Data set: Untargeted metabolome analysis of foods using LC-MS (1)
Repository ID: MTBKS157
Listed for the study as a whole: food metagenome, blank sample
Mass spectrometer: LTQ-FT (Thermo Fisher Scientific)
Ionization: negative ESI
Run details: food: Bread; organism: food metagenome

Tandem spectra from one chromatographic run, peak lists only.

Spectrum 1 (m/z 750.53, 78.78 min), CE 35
m/z 689.78 / 32, 690.47 / 100.

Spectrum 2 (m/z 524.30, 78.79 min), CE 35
m/z 464.31 / 100.

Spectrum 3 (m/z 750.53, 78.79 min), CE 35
m/z 690.49 / 37, 691.48 / 100.

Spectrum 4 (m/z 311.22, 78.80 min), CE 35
m/z 171.07 / 89, 183.17 / 10, 185.19 / 11, 201.18 / 45, 211.20 / 5, 275.23 / 40, 293.30 / 100.

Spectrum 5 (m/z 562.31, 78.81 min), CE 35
m/z 502.30 / 100.

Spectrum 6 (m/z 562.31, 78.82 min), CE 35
m/z 502.31 / 100.

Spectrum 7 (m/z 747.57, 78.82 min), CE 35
m/z 688.52 / 100.

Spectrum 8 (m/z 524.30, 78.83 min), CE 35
m/z 464.27 / 100.

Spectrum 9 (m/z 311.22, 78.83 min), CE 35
m/z 171.07 / 76, 183.12 / 11, 185.17 / 10, 197.13 / 5, 201.17 / 43, 211.05 / 6, 275.25 / 38, 293.32 / 100.

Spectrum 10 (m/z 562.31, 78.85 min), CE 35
m/z 502.28 / 100, 503.24 / 7.

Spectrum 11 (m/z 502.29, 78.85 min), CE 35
m/z 277.22 / 100.

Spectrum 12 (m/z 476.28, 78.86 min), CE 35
m/z 279.26 / 100.

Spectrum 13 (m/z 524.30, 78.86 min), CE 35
m/z 464.32 / 100.

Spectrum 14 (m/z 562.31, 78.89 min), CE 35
m/z 502.30 / 100, 503.26 / 10.

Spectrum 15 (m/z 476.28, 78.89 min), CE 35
m/z 279.23 / 100.

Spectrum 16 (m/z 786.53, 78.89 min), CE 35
m/z 283.42 / 6, 417.34 / 4, 419.37 / 12, 437.36 / 5, 699.41 / 100.

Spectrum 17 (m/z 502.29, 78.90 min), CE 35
m/z 277.25 / 100.

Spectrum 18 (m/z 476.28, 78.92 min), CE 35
m/z 279.22 / 100.

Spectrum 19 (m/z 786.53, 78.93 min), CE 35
m/z 283.27 / 6, 415.32 / 4, 417.37 / 5, 419.28 / 13, 699.44 / 100.

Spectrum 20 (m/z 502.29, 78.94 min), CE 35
m/z 277.26 / 100.

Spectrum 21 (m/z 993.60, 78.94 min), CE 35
m/z 279.29 / 13, 476.33 / 100.

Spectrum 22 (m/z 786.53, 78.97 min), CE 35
m/z 283.34 / 8, 415.26 / 4, 417.34 / 6, 419.30 / 15, 437.38 / 4, 699.43 / 100.

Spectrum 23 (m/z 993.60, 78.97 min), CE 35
m/z 279.26 / 12, 476.29 / 100.

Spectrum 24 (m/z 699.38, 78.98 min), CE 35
m/z 397.20 / 8, 653.30 / 100.

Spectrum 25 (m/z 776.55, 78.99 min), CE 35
m/z 716.44 / 100.

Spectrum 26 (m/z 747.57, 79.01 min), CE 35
m/z 687.57 / 100.

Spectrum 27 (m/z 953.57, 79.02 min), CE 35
m/z 279.36 / 32, 299.57 / 11, 420.49 / 8, 476.21 / 100, 619.37 / 23, 622.33 / 16, 787.33 / 18, 857.74 / 9, 884.59 / 5, 909.76 / 13, 915.77 / 6, 935.47 / 4.

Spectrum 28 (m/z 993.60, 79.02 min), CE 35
m/z 279.31 / 14, 476.27 / 100.

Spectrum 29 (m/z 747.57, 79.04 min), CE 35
m/z 687.58 / 100.

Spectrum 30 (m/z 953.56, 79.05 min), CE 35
m/z 279.28 / 14, 416.38 / 4, 476.24 / 100, 917.58 / 10.

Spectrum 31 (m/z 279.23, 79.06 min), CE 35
m/z 261.30 / 100.

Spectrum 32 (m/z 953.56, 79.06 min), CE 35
m/z 279.34 / 73, 476.72 / 94, 477.42 / 62, 579.44 / 66, 867.63 / 31, 932.81 / 18, 936.61 / 100.

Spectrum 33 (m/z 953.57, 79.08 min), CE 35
m/z 279.20 / 42, 363.37 / 6, 415.54 / 4, 421.68 / 7, 476.32 / 100, 864.35 / 6.

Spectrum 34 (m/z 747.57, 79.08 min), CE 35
m/z 687.59 / 100.

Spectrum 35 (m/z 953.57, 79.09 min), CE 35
m/z 476.37 / 58, 654.36 / 100, 790.61 / 38, 895.63 / 96, 935.72 / 65.

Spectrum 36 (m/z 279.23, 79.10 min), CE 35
m/z 259.20 / 7, 261.31 / 100, 279.32 / 5.

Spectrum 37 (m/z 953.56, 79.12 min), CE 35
m/z 437.36 / 88, 476.32 / 42, 477.55 / 35, 623.60 / 82, 887.32 / 100, 936.52 / 15.

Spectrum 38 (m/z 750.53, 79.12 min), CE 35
m/z 689.78 / 38, 690.51 / 100.

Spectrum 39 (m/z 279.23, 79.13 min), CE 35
m/z 259.40 / 7, 261.31 / 100.

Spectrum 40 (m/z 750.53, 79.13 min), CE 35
m/z 690.51 / 33, 691.46 / 100.

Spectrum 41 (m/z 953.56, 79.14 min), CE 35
m/z 279.24 / 29, 475.66 / 7, 476.32 / 100, 909.64 / 12.

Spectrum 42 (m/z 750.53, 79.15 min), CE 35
m/z 689.83 / 79, 690.54 / 100.

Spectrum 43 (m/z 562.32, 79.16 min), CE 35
m/z 502.31 / 100.

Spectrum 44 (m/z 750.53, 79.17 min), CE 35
m/z 690.65 / 18, 691.49 / 100.

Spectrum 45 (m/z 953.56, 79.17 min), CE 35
m/z 279.04 / 10, 476.31 / 100, 529.54 / 5, 760.37 / 4.

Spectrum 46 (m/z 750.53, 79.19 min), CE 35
m/z 689.72 / 37, 690.49 / 100.

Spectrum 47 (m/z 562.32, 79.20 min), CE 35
m/z 502.29 / 100.

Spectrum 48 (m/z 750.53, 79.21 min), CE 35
m/z 691.34 / 100.

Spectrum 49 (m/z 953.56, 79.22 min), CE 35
m/z 476.34 / 100, 477.43 / 36, 478.55 / 5, 659.93 / 7, 827.69 / 30, 859.79 / 29, 937.60 / 16.

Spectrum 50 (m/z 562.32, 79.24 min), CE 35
m/z 502.28 / 100.

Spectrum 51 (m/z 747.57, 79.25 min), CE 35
m/z 688.06 / 20, 688.68 / 100.

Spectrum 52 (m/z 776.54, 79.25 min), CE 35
m/z 716.47 / 100.

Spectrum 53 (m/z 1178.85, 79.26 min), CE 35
m/z 476.20 / 100, 687.82 / 4.

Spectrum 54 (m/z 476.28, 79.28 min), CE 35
m/z 279.24 / 100.

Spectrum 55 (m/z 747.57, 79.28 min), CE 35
m/z 688.55 / 100.

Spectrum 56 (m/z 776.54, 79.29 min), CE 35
m/z 716.47 / 100.

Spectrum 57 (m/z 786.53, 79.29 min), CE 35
m/z 283.36 / 7, 415.24 / 5, 417.27 / 7, 419.32 / 15, 420.38 / 8, 699.44 / 100, 700.50 / 96.

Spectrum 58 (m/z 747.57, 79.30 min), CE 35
m/z 688.92 / 17, 689.70 / 100.

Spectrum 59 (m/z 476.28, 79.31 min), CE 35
m/z 279.25 / 100.

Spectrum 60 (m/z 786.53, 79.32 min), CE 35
m/z 283.37 / 5, 417.27 / 5, 419.30 / 13, 699.47 / 100.

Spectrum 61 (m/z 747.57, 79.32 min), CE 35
m/z 687.66 / 12, 688.60 / 100.

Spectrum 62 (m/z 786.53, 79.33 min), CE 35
m/z 283.37 / 7, 415.29 / 5, 417.42 / 6, 419.32 / 19, 420.40 / 9, 437.53 / 4, 699.45 / 100, 700.43 / 96.

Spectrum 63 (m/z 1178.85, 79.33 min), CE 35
m/z 476.28 / 100.

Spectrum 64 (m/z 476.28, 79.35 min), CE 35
m/z 279.26 / 100.

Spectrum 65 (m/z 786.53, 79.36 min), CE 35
m/z 283.45 / 6, 417.36 / 5, 419.37 / 13, 699.46 / 100.

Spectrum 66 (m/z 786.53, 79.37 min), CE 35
m/z 283.52 / 6, 415.23 / 4, 417.29 / 6, 419.35 / 23, 420.36 / 8, 437.39 / 5, 699.47 / 100, 700.42 / 99.

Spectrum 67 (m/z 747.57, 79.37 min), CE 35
m/z 689.57 / 100.

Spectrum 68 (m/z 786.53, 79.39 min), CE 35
m/z 283.40 / 6, 417.34 / 5, 419.41 / 13, 699.42 / 100.

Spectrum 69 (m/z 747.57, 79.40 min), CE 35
m/z 688.94 / 17, 689.62 / 100.

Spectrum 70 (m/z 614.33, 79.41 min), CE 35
m/z 255.27 / 12, 452.30 / 57, 494.39 / 100, 596.32 / 17.

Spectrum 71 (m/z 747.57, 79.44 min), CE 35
m/z 687.59 / 100.

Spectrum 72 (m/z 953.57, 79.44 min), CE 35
m/z 279.23 / 8, 343.13 / 25, 476.34 / 100, 687.28 / 6, 738.38 / 7, 885.62 / 20, 935.63 / 10.

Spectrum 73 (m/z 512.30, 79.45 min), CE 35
m/z 452.32 / 100.

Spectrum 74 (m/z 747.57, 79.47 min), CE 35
m/z 687.56 / 100.
